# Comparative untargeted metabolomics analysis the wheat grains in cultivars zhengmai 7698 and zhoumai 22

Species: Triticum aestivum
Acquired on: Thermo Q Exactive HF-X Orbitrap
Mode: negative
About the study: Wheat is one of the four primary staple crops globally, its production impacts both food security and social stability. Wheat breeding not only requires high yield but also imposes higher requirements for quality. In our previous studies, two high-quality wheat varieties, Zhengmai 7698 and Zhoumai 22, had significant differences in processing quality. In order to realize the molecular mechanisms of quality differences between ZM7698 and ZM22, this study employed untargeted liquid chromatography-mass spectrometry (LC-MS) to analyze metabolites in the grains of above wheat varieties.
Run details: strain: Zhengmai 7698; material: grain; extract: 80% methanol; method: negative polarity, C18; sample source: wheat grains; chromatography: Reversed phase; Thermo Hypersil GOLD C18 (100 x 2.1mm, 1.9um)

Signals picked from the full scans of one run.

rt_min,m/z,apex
5.41,185.081,1.9e6
5.41,419.135,1.7e6
5.41,381.094,1.1e6
5.41,637.215,1.1e6
5.41,485.090,1.1e6
5.41,593.247,1.0e6
5.42,211.024,7.6e6
5.42,287.150,2.9e6
5.42,539.141,2.7e6
5.42,295.083,2.2e6
5.42,403.103,2.1e6
5.42,521.167,1.5e6
5.42,531.245,1.3e6
5.42,579.172,1.2e6
5.43,389.125,7.1e6
5.43,615.209,2.5e6
5.43,297.134,2.3e6
5.43,563.179,2.1e6
5.43,409.172,1.9e6
5.43,577.157,1.5e6
5.43,357.155,1.4e6
5.43,639.250,1.2e6
5.43,491.156,1.1e6
5.43,421.163,1.1e6
5.43,235.061,1.0e6
5.43,509.130,1.0e6
5.44,691.189,4.1e6
5.44,607.167,3.6e6
5.44,429.099,3.4e6
5.44,385.187,2.8e6
5.44,206.082,1.8e6
5.44,272.981,1.7e6
5.44,799.232,1.6e6
5.44,221.045,1.2e6
5.45,212.998,6.1e6
5.45,233.004,3.9e6
5.45,227.092,3.0e6
5.45,595.204,2.8e6
5.45,387.166,2.6e6
5.45,131.070,2.5e6
5.45,511.240,2.3e6
5.45,115.039,2.0e6
5.45,570.174,1.8e6
5.45,250.072,1.5e6
5.45,243.049,1.5e6
5.45,709.177,1.3e6
5.45,315.107,1.3e6
5.45,351.083,1.2e6
5.45,192.992,1.1e6
5.46,159.065,4.9e6
5.46,142.065,2.8e6
5.46,265.030,2.5e6
5.46,590.210,2.4e6
5.46,395.096,1.7e6
5.46,363.167,1.7e6
5.46,611.257,1.3e6
5.46,371.135,1.2e6
5.46,387.094,1.1e6
5.46,561.219,1.1e6
5.47,483.149,7.1e6
5.47,427.197,5.3e6
5.47,461.110,4.3e6
5.47,481.138,3.2e6
5.47,467.177,2.8e6
5.47,473.203,2.3e6
5.47,200.997,2.2e6
5.47,769.222,2.0e6
5.47,579.208,1.7e6
5.47,465.198,1.6e6
5.47,437.144,1.5e6
5.47,721.237,1.4e6
5.47,502.095,1.3e6
5.47,491.194,1.2e6
5.48,334.151,5.2e6
5.48,479.123,2.6e6
5.48,621.220,2.2e6
5.48,537.161,1.5e6
5.48,349.127,1.5e6
5.48,377.099,1.3e6
5.48,663.252,1.2e6
5.48,753.227,1.2e6
5.48,507.150,1.1e6
5.48,405.138,1.1e6
5.49,433.209,3.8e6
5.49,180.991,2.4e6
5.49,487.105,2.3e6
5.49,383.114,1.4e6
5.49,507.073,1.2e6
5.49,643.204,1.1e6
5.49,431.098,1.1e6
5.50,142.992,5.1e6
5.50,249.062,4.5e6
5.50,845.252,3.7e6
5.50,223.019,3.1e6
5.50,419.169,2.8e6
5.50,171.006,2.0e6
5.50,237.081,1.8e6
5.50,521.089,1.6e6
5.50,693.205,1.5e6
5.50,525.256,1.4e6
5.50,297.101,1.4e6
5.50,441.177,1.2e6
5.50,185.037,1.1e6
5.50,247.003,1.0e6
5.50,501.161,1.0e6
5.51,225.113,6.8e6
5.51,267.072,4.2e6
5.51,479.214,3.0e6
5.51,283.086,2.8e6
5.51,333.109,1.5e6
5.51,166.026,1.4e6
5.51,331.083,1.1e6
5.52,181.050,5.3e6
5.52,637.178,5.1e6
5.52,437.167,4.8e6
5.52,161.081,4.6e6
5.52,293.101,1.5e6
5.52,335.135,1.3e6
5.52,529.230,1.3e6
5.52,167.107,1.1e6
5.52,351.110,1.0e6
5.53,130.086,5.3e6
5.53,319.094,2.8e6
5.53,451.068,2.7e6
5.53,239.014,2.1e6
5.53,215.013,1.9e6
5.53,381.192,1.8e6
5.53,241.119,1.8e6
5.53,209.045,1.7e6
5.53,137.001,1.6e6
5.53,343.119,1.5e6
5.53,593.188,1.3e6
5.53,343.083,1.3e6
5.53,279.085,1.2e6
5.53,189.113,1.1e6
5.54,250.995,6.6e6
5.54,245.093,6.5e6
5.54,409.281,6.2e6
5.54,223.097,5.9e6
5.54,433.151,4.1e6
5.54,113.060,3.7e6
5.54,1213.361,2.3e6
5.54,247.019,2.2e6
5.54,745.237,2.0e6
5.54,207.008,1.9e6
5.54,577.157,1.7e6
5.54,319.085,1.6e6
5.54,238.070,1.5e6
5.54,291.085,1.4e6
5.54,197.081,1.3e6
5.54,487.182,1.3e6
5.54,179.107,1.3e6
5.54,305.124,1.3e6
5.54,116.049,1.2e6
5.54,315.088,1.2e6
5.54,345.099,1.1e6
5.55,186.113,4.7e6
5.55,227.129,4.4e6
5.55,443.193,4.3e6
5.55,365.182,3.3e6
5.55,537.181,1.8e6
5.55,207.102,1.7e6
5.56,163.039,8.1e6
5.56,237.041,6.5e6
5.56,246.098,4.6e6
5.56,225.007,3.9e6
5.56,119.049,3.5e6
5.56,251.093,2.8e6
5.56,268.081,1.6e6
5.56,247.119,1.1e6
5.57,387.094,7.5e6
5.57,221.045,6.9e6
5.57,255.124,4.9e6
5.57,387.110,4.5e6
5.57,178.026,2.7e6
5.57,409.075,2.6e6
5.57,133.028,2.1e6
5.57,281.101,1.9e6
5.57,363.130,1.8e6
5.57,206.082,1.7e6
5.57,559.203,1.7e6
5.57,409.090,1.1e6
5.57,428.156,1.1e6
5.58,401.088,4.7e6
5.58,158.081,3.6e6
5.58,423.188,2.9e6
5.58,481.229,2.7e6
5.58,378.177,2.4e6
5.58,429.213,2.2e6
5.58,447.130,2.2e6
5.58,151.112,2.2e6
5.58,491.120,1.8e6
5.58,175.076,1.7e6
5.58,354.102,1.5e6
5.58,151.076,1.5e6
5.58,317.067,1.5e6
5.58,164.083,1.4e6
5.58,643.240,1.3e6
5.58,387.203,1.2e6
5.58,214.108,1.1e6
